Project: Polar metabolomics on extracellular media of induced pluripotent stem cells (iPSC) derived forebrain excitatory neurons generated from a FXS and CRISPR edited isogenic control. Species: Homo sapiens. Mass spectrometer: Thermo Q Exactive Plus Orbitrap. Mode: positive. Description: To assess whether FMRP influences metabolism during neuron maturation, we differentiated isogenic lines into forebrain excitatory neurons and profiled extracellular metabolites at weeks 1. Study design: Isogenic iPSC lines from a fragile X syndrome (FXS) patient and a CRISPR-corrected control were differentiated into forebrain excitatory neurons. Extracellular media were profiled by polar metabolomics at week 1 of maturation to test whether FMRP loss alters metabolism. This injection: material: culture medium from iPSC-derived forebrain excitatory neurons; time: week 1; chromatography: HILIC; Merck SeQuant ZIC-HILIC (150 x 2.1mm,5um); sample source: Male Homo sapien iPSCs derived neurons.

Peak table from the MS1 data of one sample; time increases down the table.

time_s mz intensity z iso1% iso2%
232 113.082 7.7e4 - - -
232 377.145 7.6e4 - - -
232 111.067 7.5e4 - - -
232 149.074 7.2e4 - - -
232 188.128 6.7e4 - - -
232 207.124 6.4e4 - - -
232 208.181 6.1e4 - - -
232 153.114 5.7e4 - - -
232 175.123 5.6e4 - - -
232 254.175 5.2e4 - - -
232 185.092 5.1e4 - - -
232 135.092 5.0e4 - - -
232 208.170 5.0e4 - - -
232 241.986 4.9e4 - - -
232 144.138 4.6e4 - - -
232 168.102 4.6e4 - - -
232 163.076 4.4e4 - - -
232 160.062 4.2e4 - - -
232 164.118 4.1e4 - - -
232 118.092 4.1e4 - - -
232 150.092 4.0e4 - - -
232 248.078 3.9e4 - - -
232 102.055 3.8e4 - - -
232 144.113 3.8e4 - - -
232 198.124 3.7e4 - - -
233 200.184 1.2e5 - - -
233 157.989 6.0e4 - - -
233 170.107 5.7e4 - - -
234 178.129 7.3e4 - - -
234 124.039 6.5e4 - - -
234 122.060 5.2e4 - - -
234 133.080 4.3e4 - - -
234 132.089 4.3e4 - - -
234 162.091 3.3e4 - - -
236 168.066 4.5e5 1 12 -
236 207.018 5.5e4 - - -
236 182.118 5.5e4 - - -
236 211.144 4.6e4 - - -
236 227.103 3.4e4 - - -
237 214.108 7.1e4 - - -
